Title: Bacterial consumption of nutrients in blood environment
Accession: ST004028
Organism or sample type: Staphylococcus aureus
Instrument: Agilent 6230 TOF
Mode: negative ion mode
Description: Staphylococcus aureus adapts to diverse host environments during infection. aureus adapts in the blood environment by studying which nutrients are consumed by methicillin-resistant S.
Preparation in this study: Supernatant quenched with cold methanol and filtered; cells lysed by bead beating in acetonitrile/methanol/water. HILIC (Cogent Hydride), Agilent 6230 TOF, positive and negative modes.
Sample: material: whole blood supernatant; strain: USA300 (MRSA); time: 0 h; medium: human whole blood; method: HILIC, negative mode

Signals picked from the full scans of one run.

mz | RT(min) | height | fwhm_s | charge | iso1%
181.975 | 15.23 | 6.2e3 | 28 | - | -
175.966 | 15.25 | 7.4e3 | 31 | - | -
116.926 | 15.25 | 6.5e3 | 4 | - | -
194.962 | 15.27 | 1.7e4 | 19 | - | -
283.008 | 15.27 | 7.6e3 | 4 | - | -
196.951 | 15.28 | 8.6e3 | 10 | - | -
262.926 | 15.28 | 7.0e3 | 22 | - | -
340.924 | 15.30 | 7.9e3 | 20 | - | -
111.862 | 15.35 | 1.3e4 | 18 | - | -
274.945 | 15.35 | 6.8e3 | 12 | - | -
290.933 | 15.37 | 7.4e3 | 10 | - | -
283.004 | 15.40 | 7.4e3 | 22 | - | -
269.130 | 15.42 | 6.5e3 | 36 | - | -
186.968 | 15.45 | 6.6e3 | 12 | - | -
116.928 | 15.45 | 6.2e3 | 7 | - | -
194.958 | 15.47 | 1.6e4 | 20 | - | -
235.034 | 15.47 | 6.9e3 | 60 | - | -
94.011 | 15.50 | 6.6e3 | 119 | - | -
550.842 | 15.50 | 6.4e3 | 8 | - | -
1022.572 | 15.52 | 9.7e3 | 7 | - | -
1038.013 | 15.52 | 8.8e3 | 18 | - | -
316.940 | 15.53 | 1.3e4 | 16 | - | -
196.951 | 15.53 | 9.4e3 | 13 | - | -
528.849 | 15.53 | 6.2e3 | 60 | - | -
278.918 | 15.53 | 6.2e3 | 17 | - | -
262.921 | 15.55 | 7.3e3 | 11 | - | -
446.889 | 15.55 | 7.1e3 | 17 | - | -
222.947 | 15.55 | 6.8e3 | 8 | - | -
550.850 | 15.55 | 6.7e3 | 32 | - | -
1021.643 | 15.57 | 1.2e4 | 6 | - | -
186.972 | 15.57 | 7.1e3 | 23 | - | -
326.907 | 15.58 | 7.8e3 | 64 | - | -
430.863 | 15.58 | 6.9e3 | 26 | - | -
524.836 | 15.62 | 6.4e3 | 65 | - | -
430.869 | 15.63 | 6.5e3 | 4 | - | -
294.949 | 15.65 | 8.1e3 | 45 | - | -
508.868 | 15.65 | 7.5e3 | 8 | - | -
514.861 | 15.65 | 6.2e3 | 7 | - | -
434.869 | 15.67 | 7.8e3 | 109 | - | -
400.901 | 15.67 | 7.7e3 | 52 | - | -
544.838 | 15.67 | 7.0e3 | 85 | - | -
235.032 | 15.67 | 6.7e3 | 129 | - | -
414.883 | 15.68 | 1.2e4 | 214 | - | -
175.963 | 15.68 | 1.2e4 | 60 | - | -
362.932 | 15.68 | 7.7e3 | 7 | - | -
424.894 | 15.68 | 7.0e3 | 39 | - | -
438.875 | 15.68 | 7.0e3 | 26 | - | -
212.961 | 15.70 | 8.8e3 | 5 | - | -
482.869 | 15.70 | 8.7e3 | 52 | - | -
466.872 | 15.70 | 6.4e3 | 34 | - | -
486.867 | 15.70 | 6.3e3 | 27 | - | -
306.925 | 15.72 | 1.1e4 | 258 | - | -
290.937 | 15.72 | 1.1e4 | 63 | - | -
460.873 | 15.72 | 7.5e3 | 16 | - | -
334.920 | 15.73 | 1.3e4 | 35 | - | -
410.901 | 15.73 | 1.0e4 | 5 | - | -
340.917 | 15.73 | 7.3e3 | 38 | - | -
333.931 | 15.73 | 7.2e3 | 6 | - | -
282.939 | 15.75 | 1.1e4 | 246 | - | -
294.888 | 15.75 | 8.5e3 | 32 | - | -
190.930 | 15.75 | 8.0e3 | 20 | - | -
168.981 | 15.75 | 7.3e3 | 13 | - | -
532.829 | 15.75 | 6.8e3 | 39 | - | -
430.864 | 15.77 | 7.9e3 | 11 | - | -
289.941 | 15.77 | 7.7e3 | 21 | - | -
476.856 | 15.77 | 7.6e3 | 32 | - | -
186.967 | 15.77 | 7.6e3 | 12 | - | -
374.903 | 15.77 | 6.8e3 | 40 | - | -
416.898 | 15.77 | 6.8e3 | 65 | - | -
308.921 | 15.78 | 9.3e3 | 36 | - | -
258.922 | 15.78 | 9.1e3 | 39 | - | -
394.900 | 15.78 | 8.3e3 | 12 | - | -
446.883 | 15.78 | 6.7e3 | 27 | - | -
294.944 | 15.78 | 6.3e3 | 5 | - | -
160.974 | 15.80 | 1.0e4 | 56 | - | -
98.967 | 15.82 | 9.1e3 | 32 | - | -
322.921 | 15.82 | 7.7e3 | 28 | - | -
522.832 | 15.82 | 7.6e3 | 46 | - | -
500.850 | 15.82 | 6.5e3 | 31 | - | -
312.913 | 15.82 | 6.3e3 | 7 | - | -
209.967 | 15.83 | 1.6e4 | 9 | - | -
176.951 | 15.85 | 1.6e4 | 80 | - | -
388.884 | 15.85 | 1.0e4 | 98 | 1 | 24
474.860 | 15.87 | 7.2e3 | 74 | - | -
252.939 | 15.87 | 6.6e3 | 9 | - | -
452.862 | 15.87 | 6.6e3 | 41 | - | -
231.955 | 15.88 | 9.1e3 | 100 | - | -
436.875 | 15.88 | 6.6e3 | 99 | - | -
196.957 | 15.90 | 1.1e4 | 10 | - | -
362.931 | 15.90 | 8.4e3 | 28 | - | -
427.906 | 15.90 | 6.4e3 | 15 | - | -
190.932 | 15.92 | 7.0e3 | 9 | - | -
454.855 | 15.92 | 6.6e3 | 71 | - | -
90.131 | 15.93 | 1.7e4 | 12 | - | -
312.909 | 15.95 | 7.3e3 | 43 | - | -
376.901 | 15.95 | 7.2e3 | 23 | - | -
294.893 | 15.95 | 6.5e3 | 4 | - | -
528.845 | 15.95 | 6.4e3 | 18 | - | -
236.945 | 15.97 | 6.7e3 | 37 | - | -
412.898 | 15.97 | 6.2e3 | 11 | - | -
212.959 | 16.00 | 9.9e3 | 12 | - | -
428.894 | 16.02 | 8.1e3 | 20 | - | -
289.945 | 16.02 | 8.1e3 | 15 | - | -
234.914 | 16.02 | 8.0e3 | 40 | - | -
464.844 | 16.02 | 6.6e3 | 15 | - | -
137.007 | 16.03 | 8.3e3 | 74 | - | -
460.869 | 16.03 | 7.6e3 | 45 | - | -
407.900 | 16.03 | 6.6e3 | 181 | - | -
444.881 | 16.03 | 6.6e3 | 22 | - | -
316.936 | 16.07 | 1.7e4 | 37 | - | -
1035.803 | 16.07 | 9.2e3 | 9 | - | -
340.920 | 16.07 | 6.2e3 | 9 | - | -
186.971 | 16.08 | 8.1e3 | 27 | - | -
294.892 | 16.10 | 7.8e3 | 24 | - | -
456.865 | 16.10 | 6.1e3 | 12 | - | -
338.901 | 16.12 | 7.6e3 | 41 | - | -
212.957 | 16.13 | 1.1e4 | 19 | - | -
198.964 | 16.13 | 1.1e4 | 183 | - | -
484.869 | 16.13 | 6.5e3 | 26 | - | -
1038.001 | 16.15 | 9.0e3 | 55 | - | -
131.957 | 16.17 | 8.2e3 | 93 | - | -
262.927 | 16.18 | 9.6e3 | 82 | - | -
322.919 | 16.22 | 8.4e3 | 52 | - | -
284.941 | 16.22 | 6.2e3 | 12 | - | -
506.864 | 16.23 | 6.4e3 | 8 | - | -
374.906 | 16.27 | 7.7e3 | 13 | - | -
276.923 | 16.27 | 6.2e3 | 12 | - | -
524.833 | 16.27 | 6.1e3 | 46 | - | -
428.899 | 16.28 | 9.6e3 | 14 | - | -
414.879 | 16.28 | 9.5e3 | 8 | - | -
190.933 | 16.28 | 7.0e3 | 10 | - | -
209.960 | 16.30 | 1.7e4 | 16 | - | -
240.933 | 16.30 | 1.0e4 | 66 | - | -
313.928 | 16.30 | 7.3e3 | 22 | - | -
444.876 | 16.30 | 6.5e3 | 16 | - | -
498.841 | 16.30 | 6.4e3 | 66 | - | -
450.856 | 16.30 | 6.3e3 | 38 | - | -
452.856 | 16.30 | 6.1e3 | 8 | - | -
116.927 | 16.33 | 7.3e3 | 60 | - | -
150.947 | 16.35 | 7.0e3 | 173 | - | -
464.847 | 16.35 | 6.9e3 | 83 | - | -
338.904 | 16.35 | 6.6e3 | 12 | - | -
472.877 | 16.35 | 6.5e3 | 9 | - | -
111.865 | 16.37 | 1.3e4 | 18 | - | -
362.934 | 16.37 | 9.4e3 | 6 | - | -
285.056 | 16.37 | 6.6e3 | 105 | - | -
412.903 | 16.40 | 7.8e3 | 32 | - | -
466.871 | 16.40 | 7.7e3 | 36 | - | -
482.861 | 16.40 | 7.4e3 | 58 | - | -
352.914 | 16.40 | 6.4e3 | 75 | - | -
532.825 | 16.40 | 6.2e3 | 21 | - | -
98.966 | 16.43 | 1.0e4 | 75 | - | -
486.861 | 16.43 | 6.2e3 | 9 | - | -
428.894 | 16.45 | 9.2e3 | 11 | - | -
252.936 | 16.45 | 6.8e3 | 34 | - | -
362.931 | 16.47 | 8.1e3 | 17 | - | -
960.001 | 16.47 | 6.9e3 | 10 | - | -
522.828 | 16.47 | 6.9e3 | 16 | - | -
444.881 | 16.48 | 7.2e3 | 8 | - | -
90.129 | 16.50 | 1.7e4 | 11 | - | -
338.898 | 16.50 | 6.7e3 | 6 | - | -
175.968 | 16.53 | 6.6e3 | 7 | - | -
452.860 | 16.53 | 6.6e3 | 18 | - | -
346.905 | 16.55 | 9.3e3 | 12 | - | -
472.870 | 16.55 | 7.1e3 | 18 | - | -
160.975 | 16.57 | 9.6e3 | 16 | - | -
398.899 | 16.57 | 7.5e3 | 24 | - | -
484.872 | 16.57 | 6.4e3 | 9 | - | -
472.878 | 16.57 | 6.3e3 | 10 | - | -
326.908 | 16.57 | 6.3e3 | 14 | - | -
211.958 | 16.58 | 7.8e3 | 31 | - | -
196.954 | 16.60 | 1.1e4 | 23 | - | -
240.929 | 16.60 | 8.2e3 | 9 | - | -
294.947 | 16.60 | 8.2e3 | 49 | - | -
284.944 | 16.60 | 6.5e3 | 17 | - | -
522.837 | 16.62 | 7.2e3 | 20 | - | -
1038.019 | 16.63 | 7.2e3 | 10 | - | -
444.887 | 16.63 | 7.1e3 | 34 | - | -
400.898 | 16.63 | 6.5e3 | 14 | - | -
436.875 | 16.65 | 6.9e3 | 52 | - | -
258.922 | 16.67 | 8.3e3 | 9 | - | -
466.874 | 16.67 | 6.9e3 | 13 | - | -
290.931 | 16.68 | 9.1e3 | 8 | - | -
338.901 | 16.68 | 7.4e3 | 58 | - | -
460.872 | 16.68 | 6.5e3 | 11 | - | -
90.132 | 16.70 | 1.6e4 | 4 | - | -
428.900 | 16.72 | 1.1e4 | 46 | - | -
198.963 | 16.73 | 1.0e4 | 4 | - | -
326.906 | 16.75 | 7.2e3 | 57 | - | -
446.877 | 16.77 | 6.3e3 | 17 | - | -
240.929 | 16.78 | 9.4e3 | 10 | - | -
362.932 | 16.80 | 8.3e3 | 14 | - | -
312.908 | 16.80 | 7.6e3 | 115 | - | -
550.858 | 16.82 | 7.9e3 | 16 | - | -
290.935 | 16.85 | 1.0e4 | 58 | - | -
289.942 | 16.85 | 9.3e3 | 88 | - | -
484.867 | 16.85 | 6.6e3 | 30 | - | -
128.970 | 16.87 | 1.4e4 | 7 | - | -
111.859 | 16.88 | 1.3e4 | 4 | - | -
252.936 | 16.88 | 6.5e3 | 14 | - | -
276.922 | 16.88 | 6.5e3 | 30 | - | -
128.967 | 16.90 | 1.7e4 | 36 | - | -
472.883 | 16.95 | 7.0e3 | 20 | - | -
506.859 | 16.95 | 6.8e3 | 15 | - | -
566.850 | 16.95 | 6.1e3 | 52 | - | -
256.948 | 16.97 | 2.1e4 | 11 | - | -
274.948 | 16.97 | 1.1e4 | 75 | - | -
258.920 | 16.97 | 8.9e3 | 78 | - | -
522.831 | 16.97 | 7.2e3 | 10 | - | -
466.870 | 16.97 | 7.1e3 | 20 | - | -
374.901 | 16.98 | 6.8e3 | 16 | - | -
209.963 | 17.00 | 1.9e4 | 9 | - | -
196.954 | 17.00 | 1.2e4 | 67 | - | -
211.961 | 17.00 | 7.7e3 | 14 | - | -
472.876 | 17.00 | 6.6e3 | 9 | - | -
209.959 | 17.02 | 1.8e4 | 41 | - | -
252.940 | 17.02 | 8.1e3 | 23 | - | -
460.865 | 17.02 | 7.7e3 | 21 | - | -
428.897 | 17.08 | 9.5e3 | 11 | - | -
452.862 | 17.08 | 7.6e3 | 18 | - | -
486.867 | 17.08 | 7.0e3 | 82 | - | -
206.958 | 17.08 | 6.9e3 | 115 | - | -
128.969 | 17.10 | 1.5e4 | 118 | - | -
212.958 | 17.10 | 1.3e4 | 41 | - | -
1038.001 | 17.10 | 9.2e3 | 41 | - | -
354.917 | 17.10 | 7.5e3 | 64 | - | -
544.835 | 17.10 | 7.2e3 | 90 | - | -
522.832 | 17.10 | 6.6e3 | 6 | - | -
111.864 | 17.12 | 1.2e4 | 12 | - | -
454.854 | 17.12 | 6.2e3 | 62 | - | -
476.853 | 17.12 | 6.1e3 | 52 | - | -
98.969 | 17.13 | 7.9e3 | 15 | - | -
252.939 | 17.13 | 6.8e3 | 15 | - | -
362.931 | 17.15 | 8.5e3 | 21 | - | -
398.901 | 17.17 | 8.2e3 | 62 | - | -
498.834 | 17.17 | 6.5e3 | 13 | - | -
456.861 | 17.18 | 6.6e3 | 10 | - | -
500.848 | 17.23 | 6.2e3 | 17 | - | -
444.888 | 17.25 | 6.8e3 | 12 | - | -
368.898 | 17.27 | 1.1e4 | 99 | - | -
240.934 | 17.28 | 9.6e3 | 10 | - | -
175.964 | 17.28 | 8.5e3 | 56 | - | -
482.863 | 17.28 | 7.3e3 | 24 | - | -
346.907 | 17.30 | 9.8e3 | 46 | - | -
376.910 | 17.30 | 7.3e3 | 10 | - | -
550.852 | 17.30 | 6.8e3 | 67 | - | -
211.959 | 17.31 | 8.2e3 | 17 | - | -
190.930 | 17.31 | 8.2e3 | 95 | - | -
506.864 | 17.31 | 7.4e3 | 21 | - | -
212.957 | 17.33 | 1.1e4 | 39 | - | -
444.881 | 17.35 | 6.5e3 | 6 | - | -
175.967 | 17.36 | 7.0e3 | 26 | - | -
532.830 | 17.36 | 6.8e3 | 85 | - | -
522.830 | 17.38 | 7.0e3 | 9 | - | -
446.875 | 17.38 | 6.4e3 | 17 | - | -
484.869 | 17.38 | 6.3e3 | 18 | - | -
362.935 | 17.41 | 7.6e3 | 8 | - | -
438.879 | 17.43 | 9.0e3 | 112 | - | -
376.906 | 17.43 | 8.1e3 | 80 | - | -
444.889 | 17.43 | 7.4e3 | 26 | - | -
312.905 | 17.45 | 7.1e3 | 10 | - | -
424.892 | 17.45 | 6.7e3 | 30 | - | -
90.133 | 17.46 | 1.6e4 | 10 | - | -
276.924 | 17.46 | 6.5e3 | 33 | - | -
236.949 | 17.46 | 6.2e3 | 7 | - | -
322.923 | 17.48 | 8.5e3 | 7 | - | -
436.875 | 17.48 | 8.0e3 | 73 | - | -
231.952 | 17.48 | 7.0e3 | 24 | - | -
205.960 | 17.48 | 6.8e3 | 58 | - | -
294.948 | 17.50 | 8.0e3 | 27 | - | -
294.893 | 17.50 | 7.7e3 | 21 | - | -
150.947 | 17.50 | 6.5e3 | 148 | - | -
482.867 | 17.50 | 6.3e3 | 13 | - | -
346.910 | 17.51 | 9.5e3 | 7 | - | -
322.917 | 17.51 | 6.6e3 | 8 | - | -
460.870 | 17.51 | 6.4e3 | 33 | - | -
209.958 | 17.53 | 1.7e4 | 13 | - | -
111.857 | 17.53 | 1.3e4 | 7 | - | -
464.848 | 17.53 | 6.9e3 | 22 | - | -
486.865 | 17.53 | 6.3e3 | 27 | - | -
196.950 | 17.55 | 1.2e4 | 9 | - | -
240.931 | 17.55 | 9.7e3 | 31 | - | -
354.918 | 17.55 | 7.4e3 | 14 | - | -
376.909 | 17.56 | 7.7e3 | 9 | - | -
466.875 | 17.56 | 7.5e3 | 47 | - | -
550.849 | 17.56 | 6.6e3 | 16 | - | -
362.931 | 17.58 | 8.6e3 | 11 | - | -
454.855 | 17.58 | 6.6e3 | 100 | - | -
136.863 | 17.60 | 8.3e3 | 316 | - | -
522.831 | 17.60 | 8.0e3 | 29 | - | -
155.006 | 17.61 | 3.7e4 | 94 | - | -
506.858 | 17.61 | 6.3e3 | 4 | - | -
484.873 | 17.61 | 6.3e3 | 11 | - | -
209.962 | 17.63 | 1.8e4 | 7 | - | -
1022.578 | 17.63 | 9.5e3 | 8 | - | -
236.949 | 17.65 | 6.2e3 | 11 | - | -
236.944 | 17.66 | 6.8e3 | 24 | - | -
460.867 | 17.68 | 6.9e3 | 32 | - | -
274.948 | 17.70 | 1.1e4 | 43 | - | -
125.991 | 17.70 | 7.5e3 | 118 | - | -
281.939 | 17.71 | 8.5e3 | 182 | - | -
500.850 | 17.71 | 6.5e3 | 10 | - | -
91.565 | 17.73 | 7.9e3 | 6 | - | -
424.889 | 17.75 | 6.5e3 | 14 | - | -
524.829 | 17.76 | 6.2e3 | 36 | - | -
362.933 | 17.78 | 9.2e3 | 26 | - | -
294.893 | 17.78 | 7.7e3 | 17 | - | -
231.955 | 17.78 | 7.4e3 | 21 | - | -
456.864 | 17.78 | 6.5e3 | 35 | - | -
508.859 | 17.78 | 6.4e3 | 14 | - | -
289.941 | 17.80 | 8.4e3 | 26 | - | -
1038.008 | 17.81 | 7.3e3 | 14 | - | -
258.920 | 17.83 | 9.1e3 | 83 | - | -
434.868 | 17.85 | 6.6e3 | 75 | - | -
374.901 | 17.85 | 6.5e3 | 9 | - | -
656.880 | 17.86 | 9.3e3 | 110 | - | -
374.906 | 17.86 | 7.1e3 | 21 | - | -
530.830 | 17.90 | 6.5e3 | 34 | - | -
444.892 | 17.91 | 7.1e3 | 11 | - | -
484.872 | 17.91 | 6.5e3 | 31 | - | -
206.959 | 17.93 | 7.5e3 | 17 | - | -
231.956 | 17.93 | 6.7e3 | 8 | - | -
290.936 | 17.95 | 1.0e4 | 53 | - | -
308.922 | 17.95 | 8.3e3 | 112 | - | -
111.859 | 17.98 | 1.3e4 | 12 | - | -
1037.999 | 17.98 | 8.8e3 | 15 | - | -
175.965 | 17.98 | 7.6e3 | 20 | - | -
528.839 | 17.98 | 6.1e3 | 32 | - | -
90.132 | 18.01 | 1.7e4 | 25 | - | -
209.956 | 18.01 | 1.6e4 | 13 | - | -
212.954 | 18.01 | 9.7e3 | 11 | - | -
234.916 | 18.01 | 9.4e3 | 115 | - | -
530.826 | 18.01 | 6.4e3 | 40 | - | -
362.880 | 18.03 | 1.4e4 | 156 | - | -
414.888 | 18.05 | 7.7e3 | 16 | - | -
432.865 | 18.05 | 6.7e3 | 10 | - | -
294.948 | 18.06 | 8.0e3 | 28 | - | -
175.965 | 18.06 | 7.8e3 | 29 | - | -
446.880 | 18.06 | 6.7e3 | 38 | - | -
532.833 | 18.08 | 6.7e3 | 22 | - | -
354.923 | 18.10 | 8.0e3 | 20 | - | -
240.932 | 18.11 | 9.9e3 | 40 | - | -
186.971 | 18.11 | 9.3e3 | 116 | - | -
289.939 | 18.11 | 7.2e3 | 5 | - | -
125.991 | 18.11 | 6.8e3 | 34 | - | -
262.927 | 18.13 | 8.0e3 | 5 | - | -
374.904 | 18.13 | 6.9e3 | 33 | - | -
206.956 | 18.13 | 6.7e3 | 15 | - | -
322.921 | 18.15 | 9.0e3 | 54 | - | -
338.901 | 18.16 | 7.0e3 | 91 | - | -
544.834 | 18.18 | 6.5e3 | 63 | - | -
111.860 | 18.20 | 1.3e4 | 13 | - | -
128.971 | 18.20 | 1.3e4 | 7 | - | -
1021.611 | 18.20 | 1.2e4 | 9 | - | -
235.032 | 18.20 | 6.3e3 | 36 | - | -
209.955 | 18.21 | 1.6e4 | 6 | - | -
472.881 | 18.21 | 8.6e3 | 14 | - | -
168.983 | 18.21 | 8.6e3 | 8 | - | -
466.875 | 18.21 | 7.3e3 | 30 | - | -
452.857 | 18.21 | 7.2e3 | 73 | - | -
446.881 | 18.23 | 6.7e3 | 9 | - | -
482.867 | 18.23 | 6.6e3 | 10 | - | -
528.838 | 18.23 | 6.3e3 | 8 | - | -
1022.565 | 18.25 | 8.4e3 | 9 | - | -
522.835 | 18.26 | 7.3e3 | 22 | - | -
351.928 | 18.26 | 7.0e3 | 100 | - | -
368.896 | 18.28 | 1.1e4 | 8 | - | -
252.937 | 18.28 | 6.2e3 | 11 | - | -
262.931 | 18.30 | 8.8e3 | 14 | - | -
231.954 | 18.30 | 6.9e3 | 56 | - | -
462.851 | 18.30 | 6.3e3 | 21 | - | -
550.859 | 18.31 | 7.2e3 | 36 | - | -
362.886 | 18.33 | 1.4e4 | 17 | - | -
274.945 | 18.33 | 1.2e4 | 7 | - | -
502.850 | 18.35 | 6.3e3 | 9 | - | -
1037.999 | 18.36 | 7.9e3 | 23 | - | -
550.854 | 18.36 | 6.6e3 | 11 | - | -
506.859 | 18.36 | 6.5e3 | 14 | - | -
212.956 | 18.38 | 1.0e4 | 10 | - | -
284.943 | 18.38 | 6.7e3 | 13 | - | -
190.933 | 18.40 | 7.7e3 | 9 | - | -
196.953 | 18.43 | 1.1e4 | 18 | - | -
508.856 | 18.43 | 6.3e3 | 59 | - | -
252.933 | 18.43 | 6.2e3 | 8 | - | -
209.958 | 18.45 | 1.8e4 | 15 | - | -
460.866 | 18.46 | 7.3e3 | 30 | - | -
362.880 | 18.48 | 1.4e4 | 30 | - | -
211.959 | 18.48 | 8.9e3 | 52 | - | -
362.932 | 18.50 | 9.1e3 | 35 | - | -
354.925 | 18.50 | 8.4e3 | 13 | - | -
506.869 | 18.50 | 7.7e3 | 5 | - | -
190.930 | 18.51 | 7.0e3 | 9 | - | -
360.883 | 18.51 | 6.8e3 | 35 | - | -
90.129 | 18.53 | 1.6e4 | 26 | - | -
289.942 | 18.53 | 8.6e3 | 58 | - | -
522.832 | 18.53 | 7.5e3 | 50 | - | -
352.915 | 18.53 | 7.1e3 | 8 | - | -
116.927 | 18.53 | 6.9e3 | 33 | - | -
111.860 | 18.55 | 1.3e4 | 8 | - | -
472.885 | 18.55 | 9.2e3 | 65 | - | -
